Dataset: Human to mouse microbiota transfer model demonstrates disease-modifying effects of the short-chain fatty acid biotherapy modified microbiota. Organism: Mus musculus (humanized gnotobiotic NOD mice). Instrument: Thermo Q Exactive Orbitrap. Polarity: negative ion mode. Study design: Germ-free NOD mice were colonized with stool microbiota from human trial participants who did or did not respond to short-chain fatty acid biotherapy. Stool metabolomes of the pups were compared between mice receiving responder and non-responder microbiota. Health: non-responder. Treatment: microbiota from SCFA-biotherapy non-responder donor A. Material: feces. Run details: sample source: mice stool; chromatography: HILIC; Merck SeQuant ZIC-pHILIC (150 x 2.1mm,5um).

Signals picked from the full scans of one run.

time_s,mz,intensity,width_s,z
964,157.0140,2.2e5,17,-
964,305.1352,2.1e5,19,-
965,95.9856,1.1e6,23,-
965,255.0506,3.9e5,24,-
965,286.0788,3.5e5,47,-
965,217.0353,3.3e5,23,-
965,349.1612,3.2e5,49,-
965,278.0335,2.6e5,17,-
965,216.1350,2.3e5,16,-
965,176.0279,2.1e5,28,-
965,351.0868,2.1e5,20,-
966,116.0173,5.1e5,16,-
966,363.0910,4.5e5,42,-
966,128.0174,3.8e5,15,-
966,291.0721,3.7e5,18,-
966,317.1470,3.5e5,18,1
966,267.0507,2.5e5,19,-
966,301.0562,2.1e5,20,-
967,258.0611,3.7e5,23,-
968,232.0282,2.2e6,18,1
968,223.0457,1.7e6,22,1
968,268.0856,6.0e5,14,1
968,286.0600,4.7e5,16,-
968,293.0453,3.6e5,14,-
969,359.0615,1.5e6,19,1
969,240.0510,6.3e5,19,1
969,281.1254,4.3e5,14,-
970,240.0181,7.2e5,19,-
970,321.0871,5.9e5,19,-
970,236.0231,2.4e5,14,-
971,221.0123,3.0e5,15,-
971,179.0272,2.2e5,20,-
972,284.0233,2.6e5,15,-
973,289.1398,4.4e5,20,-
974,212.0230,4.0e5,17,-
974,219.0619,2.2e5,20,-
974,237.0401,2.1e5,20,-
974,218.0667,1.1e6,16,1
974,379.0639,7.0e5,29,1
974,260.0229,5.7e5,17,1
974,327.1556,2.5e5,15,1
975,421.1395,3.5e5,20,-
975,301.1165,2.8e5,23,-
975,333.0820,2.5e5,24,-
976,167.9970,8.3e5,13,-
976,173.0089,2.4e5,17,-
977,322.0596,2.4e5,18,-
979,142.4975,4.9e5,20,-
980,286.0024,2.3e6,21,1
980,247.0303,3.4e5,15,-
981,371.0823,5.6e5,15,1
982,437.1408,2.1e5,20,-
983,230.0303,1.7e6,17,1
983,381.2138,7.2e5,20,1
983,168.0300,6.3e5,16,-
983,433.1812,3.8e5,20,1
984,130.5246,2.7e5,18,-
984,325.0925,2.4e5,16,-
985,352.0880,3.1e5,31,-
985,300.0123,2.7e5,15,-
985,291.1194,2.6e5,30,-
986,315.1307,1.8e6,19,1
987,323.0803,2.2e5,15,-
988,103.0035,2.0e6,17,1
988,260.1248,1.0e6,15,1
988,178.0718,5.2e5,15,-
988,260.0341,7.9e5,14,-
988,322.0774,4.5e5,19,-
988,122.0246,3.9e5,20,-
988,221.9718,2.7e5,15,-
989,327.0830,1.5e6,15,1
990,276.0721,1.5e6,26,-
991,389.1319,2.2e5,14,-
992,295.1296,5.1e5,14,1
992,261.1454,4.5e5,14,-
992,323.1456,4.3e5,19,1
993,290.0878,1.3e6,19,1
994,274.1046,4.7e5,20,1
994,303.1313,2.8e5,17,-
994,203.0671,2.3e5,16,-
994,251.1397,2.2e5,20,-
995,367.1980,6.8e5,16,1
995,187.0246,4.3e5,16,-
996,200.9030,2.3e5,49,-
998,353.0717,1.4e6,31,1
998,274.1405,4.3e5,16,-
1000,714.4756,2.8e5,99,-
1000,163.0246,2.7e5,17,-
1001,156.9391,4.4e5,51,-
1001,469.2029,2.1e5,22,-
1002,331.1257,4.9e5,19,1
1002,204.9130,3.8e5,127,-
1002,525.1431,2.3e5,35,-
1003,90.9712,1.6e6,111,-
1003,280.0129,1.6e6,14,1
1003,260.0410,4.8e5,12,-
1003,217.0047,3.6e5,15,-
1004,503.1610,2.1e6,45,-
1004,182.9310,8.5e5,87,-
1004,139.5028,6.4e5,15,-
1004,254.8617,3.0e5,38,-
1004,238.8876,2.4e5,61,-
1005,220.8869,1.2e6,53,1
1005,200.9416,5.6e5,92,-
1005,260.9053,5.4e5,43,-
1005,298.8615,2.1e5,36,-
1006,229.0462,2.7e5,18,-
1006,238.8588,2.5e5,36,-
1007,198.9050,1.4e6,51,-
1007,154.9152,7.5e5,46,-
1007,273.0613,5.3e5,20,-
1007,216.9155,4.6e5,42,-
1007,276.8532,2.4e5,33,-
1008,236.8609,1.3e6,36,-
1008,193.0351,9.8e5,40,-
1008,138.9413,8.7e5,87,-
1009,504.1644,4.8e5,40,-
1010,95.9855,2.2e6,70,-
1010,715.4714,2.7e5,92,-
1010,443.1403,2.4e5,31,-
1011,217.1190,1.1e6,14,-
1011,194.9966,4.3e5,14,-
1011,425.1294,2.1e5,42,-
1012,541.1162,6.2e5,33,1
1012,279.0170,4.7e5,24,-
1012,145.0140,3.7e5,18,-
1012,283.0812,2.8e5,11,-
1012,156.9518,2.0e5,77,-
1012,245.1252,1.8e6,16,1
1012,118.9575,9.7e5,55,-
1013,172.9168,1.2e6,84,-
1015,162.9473,7.3e5,64,-
1015,677.4956,3.1e5,70,1
1015,446.1889,2.3e5,22,-
1016,224.0561,8.6e5,15,1
1016,241.0022,3.5e5,16,-
1017,394.1835,4.0e5,17,1
1017,141.9735,3.1e5,64,-
1017,345.0270,2.3e5,14,-
1018,289.1515,1.8e6,15,1
1018,253.0384,1.6e6,16,1
1018,487.3049,1.6e6,184,-
1018,544.1877,6.1e5,32,1
1018,287.0523,5.6e5,20,-
1018,452.3314,3.1e5,69,-
1019,217.0351,4.3e5,16,-
1019,360.1343,2.4e5,16,-
1020,307.0715,1.7e6,16,1
1020,317.0852,5.4e5,7,-
1020,247.1296,5.0e5,28,-
1020,97.9836,2.0e5,20,-
1021,166.9835,2.4e5,134,-
1021,493.0129,2.3e5,18,-
1021,327.1075,2.2e5,14,-
1021,343.0888,2.2e5,15,-
1022,301.0559,4.1e5,16,-
1022,351.0385,3.7e5,31,-
1022,739.4963,2.9e5,90,-
1022,433.1927,2.5e5,19,-
1022,275.0883,2.1e5,16,-
1022,377.0857,9.8e5,16,-
1022,635.2038,9.3e5,41,1
1022,451.3282,9.1e5,77,-
1022,277.1400,4.1e5,23,-
1022,455.1884,4.1e5,27,-
1022,117.9628,2.0e5,56,-
1023,513.3284,5.2e5,78,-
1024,393.0578,1.3e6,15,1
1024,317.1075,1.0e6,16,-
1024,713.4727,6.8e5,116,-
1024,317.1969,4.3e5,10,-
1024,674.2565,3.2e5,12,1
1024,703.1684,3.1e5,27,-
1025,263.1146,4.2e5,19,-
1025,657.2792,3.9e5,12,-
1025,711.2100,3.6e5,12,-
1026,90.9711,1.7e6,6,-
1026,397.2088,4.6e5,17,-
1026,455.0575,4.5e5,16,-
1026,161.9522,2.6e5,57,-
1027,320.1541,3.4e5,14,-
1027,695.2337,2.2e5,10,-
1028,665.2135,2.0e6,35,1
1028,673.2549,1.1e6,11,-
1028,636.3024,1.0e6,11,-
1028,118.9575,8.1e5,19,-
1028,299.1359,7.3e5,20,-
1028,515.1242,4.0e5,27,-
1028,347.1206,3.9e5,14,-
1028,261.0723,2.8e5,16,-
1028,267.0165,2.7e5,23,-
1028,439.0837,2.5e5,17,-
1028,357.1407,2.4e5,13,-
1028,158.0695,2.1e5,15,-
1029,96.9696,6.3e5,122,-
1029,291.1557,4.8e5,16,-
1029,343.1438,2.5e5,15,-
1029,389.1308,2.3e5,16,-
1029,280.0495,2.1e5,15,-
1030,372.1043,5.7e5,14,-
1030,438.1250,3.0e5,23,-
1030,390.1447,3.0e5,14,-
1030,477.0392,2.5e5,15,-
1030,798.2584,2.1e5,33,-
1031,317.0860,3.9e5,6,-
1031,317.2174,2.6e5,6,-
1032,450.2090,6.7e5,22,-
1032,322.0773,4.7e5,16,-
1032,740.4934,4.1e5,152,-
1032,191.0194,3.0e5,16,-
1032,336.0935,2.5e5,24,-
1032,419.1771,2.4e5,8,-
1033,325.1069,6.9e5,16,-
1033,389.1671,6.4e5,22,-
1033,797.2553,6.1e5,30,-
1033,333.1414,6.1e5,14,-
1034,400.1463,7.8e5,17,-
1034,489.3022,5.8e5,136,-
1035,203.0560,2.0e5,19,-
1037,380.0765,3.9e5,18,-
1039,239.0558,5.5e5,18,1
1039,488.3082,4.5e5,126,-
1040,827.2664,5.6e5,30,1
1040,276.0722,4.2e5,19,1
1040,451.1911,4.1e5,40,-
1040,959.3084,3.0e5,32,1
1041,185.0089,4.6e5,15,1
1041,461.1882,3.9e5,26,1
1041,345.1084,2.3e5,14,-
1043,101.0242,3.1e5,276,-
1044,351.0976,6.1e5,20,1
1044,226.0353,4.2e5,16,-
1044,275.1359,7.2e5,14,-
1044,179.0559,7.1e5,18,1
1045,421.1582,4.4e5,26,-
1045,251.1397,2.8e5,24,1
1047,398.1923,4.9e5,15,1
1047,235.0358,2.2e5,15,-
1048,420.1552,2.3e6,27,-
1048,297.1200,3.0e5,20,-
1048,989.3187,2.4e5,28,1
1049,381.1080,2.3e6,17,1
1049,190.0505,3.8e5,20,2
1049,198.0405,2.2e5,25,-
1051,328.0785,2.4e5,17,-
1052,307.0126,4.0e5,33,1
1052,278.0450,3.7e5,13,-
1053,178.0719,6.4e5,19,-
1053,424.1948,3.7e5,21,1
1055,292.0495,2.1e5,16,-
1056,275.0884,7.6e5,16,1
1057,188.0198,2.6e5,15,-
1059,436.1935,2.5e5,19,-
1061,319.1620,1.7e6,15,-
1061,456.1354,4.1e5,19,1
1061,333.1413,4.0e5,18,1
1062,305.0334,1.7e6,16,1
1062,203.1035,5.6e5,14,1
1063,213.0072,3.4e5,22,-
1064,320.1654,2.6e5,15,-
1064,258.0616,2.4e5,28,-
1065,534.1567,2.2e5,22,1
1067,389.1672,3.4e5,22,-
1068,241.0117,2.2e6,14,-
1068,205.0352,2.1e5,16,-
1072,476.1868,2.2e5,19,1
1073,305.1465,4.5e5,14,-
1073,90.9712,1.9e6,55,-
1073,377.1674,3.0e5,18,1
1074,246.0617,5.0e5,16,1
1075,369.0669,1.5e6,18,1
1075,379.0925,4.7e5,18,-
1079,263.0406,3.1e5,15,-
1079,274.0565,2.8e5,23,-
1079,193.0503,2.1e5,22,1
1080,262.0565,1.0e6,18,1
1080,178.9654,4.0e5,15,-
1080,249.0042,2.3e5,19,-
1081,152.9861,4.6e5,14,-
1081,624.1442,2.5e5,33,-
1083,380.0763,6.8e5,20,1
1087,199.9691,2.6e5,16,-
1087,189.0879,2.3e5,13,-
1088,479.1986,9.6e5,30,1
1088,198.1054,2.0e5,15,-
1089,225.0072,1.9e6,14,1
1089,243.0177,7.6e5,18,1
1091,90.9712,1.8e6,14,-
1092,339.0869,3.1e5,14,-
1093,96.9599,1.1e6,12,-
1093,381.1079,9.4e5,18,1
1093,359.1244,3.9e5,17,1
1093,270.0616,2.2e5,15,-
1097,96.9599,1.4e6,4,-
1101,168.9810,1.3e6,13,1
1102,172.9577,2.5e5,58,-
1103,514.3240,9.9e5,201,1
1103,357.1398,6.3e5,19,1
1103,217.9762,5.4e5,16,1
1103,241.0021,4.4e5,19,1
1104,253.0020,2.8e5,14,-
1104,154.0144,2.9e5,15,-
1106,90.9712,2.0e6,22,-
1107,244.0460,5.6e5,21,1
1107,297.0641,2.7e5,20,-
1110,205.0351,2.3e5,22,-
1111,96.9694,5.5e5,14,-
1117,286.0233,3.5e5,15,-
1119,281.0319,4.7e5,22,-
1119,419.1304,3.4e5,19,1
1120,268.0460,5.7e5,14,-
1120,358.0892,3.8e5,18,1
1120,173.0089,3.3e5,19,-
1120,337.0777,2.9e5,14,1
1120,286.0563,2.7e5,15,-
1120,188.0562,2.7e5,10,-
1120,256.0458,2.2e5,16,-
1120,284.0438,2.1e5,11,-
1120,232.0455,3.0e5,14,-
1120,305.0626,2.1e5,10,-
1121,248.0409,2.8e5,12,-
1122,175.0245,1.7e6,16,1
1122,279.0177,1.3e6,14,1
1122,182.9966,1.2e6,9,-
1122,220.9759,6.8e5,21,1
1122,96.9695,6.0e5,66,-
1122,208.9759,5.3e5,13,-
1123,390.1150,5.3e5,17,1
1123,223.0245,3.8e5,19,1
1123,224.0561,3.3e5,16,-
1123,136.9524,2.5e5,17,-
1123,198.9915,2.1e5,10,-
1124,234.9915,4.5e5,15,-
1124,88.9878,3.5e5,7,-
1124,252.9145,2.5e5,9,-
1125,174.9371,5.9e5,11,-
1125,192.9099,2.6e5,30,-
1125,134.9158,2.2e5,21,-
1126,216.9090,1.1e6,14,-
1126,98.9557,1.0e6,16,-
1126,152.9174,1.0e6,20,-
1126,136.9398,5.6e5,20,1
1126,549.2955,5.2e5,11,-
1126,196.9232,4.9e5,8,-
1126,285.0280,4.5e5,15,-
1127,180.9422,2.6e5,20,-
1128,265.0018,2.8e5,17,-
1128,438.1655,2.0e5,21,1
1129,158.9343,4.5e5,31,-
1129,260.0407,3.9e5,17,1
1129,286.0024,2.3e5,16,-
1129,313.0684,2.2e5,15,-
1130,354.0825,2.3e5,18,-
1131,264.0180,4.7e5,20,-
1131,355.0334,2.7e5,18,1
1131,238.8908,2.4e5,20,-
1132,320.0663,2.8e5,15,-
1133,291.0177,2.4e5,20,-
1134,255.0177,2.4e5,24,-
1142,140.9654,5.0e5,498,-
1147,317.0510,5.6e5,22,-
1147,344.0732,4.6e5,17,1
1147,238.9865,2.8e5,19,-
1148,349.1613,5.1e5,20,1
1148,497.2094,2.3e5,18,1
1148,208.9759,2.8e5,16,-
1151,98.9667,2.2e5,23,-
1153,381.1080,4.9e5,18,-
1153,301.9972,2.3e5,20,1
1155,210.9916,1.3e6,14,1
1159,96.9599,2.3e6,6,-
1161,261.0071,1.1e6,21,1
1162,295.0489,3.2e5,17,1
1166,254.0126,8.9e5,18,-
1166,298.0234,3.3e5,16,-
1169,525.1976,2.2e5,22,-
1171,487.3050,8.2e5,153,1
1173,317.1463,3.0e5,23,1
1176,168.9810,4.4e5,13,-
1178,197.0089,2.1e5,23,-
1181,302.0515,1.6e6,13,1
1185,96.9599,1.5e6,4,-
1186,169.0140,3.3e5,46,1
1191,298.0235,4.3e5,11,1
1192,320.9778,8.2e5,11,1
1194,227.0195,5.9e5,10,1
1194,381.1079,2.4e5,14,1
1195,96.9696,5.1e5,10,-
1198,234.9917,2.9e5,11,-
1200,313.1555,2.5e5,30,1
1206,288.0359,1.4e6,9,1
1209,184.9760,4.6e5,11,1
1214,250.9865,2.0e5,17,-
1219,261.0071,1.2e6,17,1
1220,231.9918,5.5e5,16,1
1221,307.1508,3.6e5,38,1
1222,192.0426,3.2e5,15,2
1223,96.9599,1.3e6,23,-
1225,98.9667,2.0e5,22,-
1227,443.2253,4.6e5,15,1
